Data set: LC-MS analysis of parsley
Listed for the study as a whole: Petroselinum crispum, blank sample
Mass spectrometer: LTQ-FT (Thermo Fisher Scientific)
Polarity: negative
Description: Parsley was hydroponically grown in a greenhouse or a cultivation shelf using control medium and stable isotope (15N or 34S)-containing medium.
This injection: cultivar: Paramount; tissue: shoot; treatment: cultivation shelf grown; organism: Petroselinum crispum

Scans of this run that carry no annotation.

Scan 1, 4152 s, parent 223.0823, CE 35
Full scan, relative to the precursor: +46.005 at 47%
205.032 22
181.178 28
179.098 26
163.010 999

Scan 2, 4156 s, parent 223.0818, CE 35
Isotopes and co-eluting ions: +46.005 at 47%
162.989 999
123.104 12

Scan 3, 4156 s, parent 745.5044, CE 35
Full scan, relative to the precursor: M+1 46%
727.501 85
705.442 31
701.211 140
698.807 48
680.999 180
673.524 18
659.520 24
655.338 36
650.623 29
635.141 10
603.450 26
587.234 147
579.256 38
545.518 22
536.929 45
536.221 19
507.577 157
506.854 26
489.351 166
483.404 74
465.326 42
464.654 23
415.205 211
409.206 19
391.183 60
279.314 999
255.261 644

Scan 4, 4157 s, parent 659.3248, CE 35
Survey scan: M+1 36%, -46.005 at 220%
640.882 629
627.801 461
627.013 697
623.305 397
620.316 326
617.130 332
614.920 538
612.709 999
609.314 482
601.260 158
591.270 154
586.091 179
583.309 285
575.196 224
570.936 171
562.276 386
560.388 182
536.526 402
523.340 206
480.422 119
479.153 154
459.014 504
451.455 336
367.080 158
323.099 138
312.689 122
292.268 176
261.110 254

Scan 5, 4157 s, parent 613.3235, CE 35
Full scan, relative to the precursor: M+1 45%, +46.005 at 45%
596.507 999
595.387 826
581.759 62
578.250 25
573.364 19
570.186 114
549.945 24
541.921 53
539.152 22
517.163 25
506.253 33
452.211 19
449.260 127
448.265 47
447.305 133
431.418 50
429.224 27
419.304 27
405.066 36
402.348 21
377.397 65
360.396 47
295.300 196
281.314 19
243.008 86
212.257 22
211.143 62
195.224 29

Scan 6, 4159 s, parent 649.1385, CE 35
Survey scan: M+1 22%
632.127 14
631.503 27
630.732 16
614.946 14
613.272 129
605.208 999
603.090 23
595.314 51
589.428 21
586.235 21
561.446 21
545.549 12
544.316 11
532.597 18
513.757 18
487.254 15
417.398 37
352.257 12

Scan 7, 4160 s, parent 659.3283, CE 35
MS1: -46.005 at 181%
642.295 215
641.373 457
634.949 142
627.392 954
626.496 126
625.382 293
623.211 448
615.569 999
614.936 98
613.068 393
588.041 238
583.196 199
579.500 84
571.306 181
563.640 54
543.027 83
539.489 116
536.217 339
526.995 302
513.104 156
505.433 283
451.122 143
356.940 101
339.076 95
273.260 198
235.187 112

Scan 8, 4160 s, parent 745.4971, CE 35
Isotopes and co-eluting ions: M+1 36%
727.196 60
719.611 55
718.121 41
710.606 32
709.261 65
707.592 41
701.319 61
685.879 46
681.040 72
673.308 31
669.383 45
616.819 31
587.290 47
537.262 39
507.572 95
504.425 75
489.358 195
483.498 135
479.363 48
465.171 37
463.159 34
415.182 284
391.300 57
386.931 31
349.226 31
303.036 39
279.250 999
255.261 834

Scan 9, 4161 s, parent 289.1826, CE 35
273.269 15
271.208 999
211.116 26
161.183 11

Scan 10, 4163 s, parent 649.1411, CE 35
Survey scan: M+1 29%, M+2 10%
639.398 21
631.539 20
630.335 42
625.232 23
613.359 49
605.250 999
602.711 56
595.347 215
573.322 12
563.468 11
561.528 35
551.326 13
535.564 15
533.595 13
529.617 13
527.294 24
524.509 12
517.296 16
506.598 12
504.445 27
487.350 16
482.412 20
414.490 23
342.420 10
313.223 15
279.019 12
272.015 25

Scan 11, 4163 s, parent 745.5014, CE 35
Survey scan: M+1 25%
705.733 77
703.227 106
701.068 140
699.177 61
694.056 21
691.554 69
682.528 38
680.935 159
657.155 21
639.077 47
625.637 57
623.575 26
587.192 164
551.161 28
545.396 30
533.513 19
516.681 35
507.458 204
489.304 120
483.403 38
481.170 24
465.126 134
415.242 368
391.220 53
337.681 19
291.252 19
281.279 40
279.281 999

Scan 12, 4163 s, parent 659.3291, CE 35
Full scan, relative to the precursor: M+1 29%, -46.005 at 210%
650.462 96
641.408 999
628.821 51
627.284 823
623.357 328
621.069 151
615.258 229
613.839 122
613.104 588
609.313 136
595.428 149
588.290 79
587.139 134
583.293 197
572.372 98
559.969 77
558.529 159
536.294 130
517.470 54
477.798 79
456.100 110
447.434 270
443.080 84
383.205 145
375.049 60
332.165 64
311.211 79
280.297 145
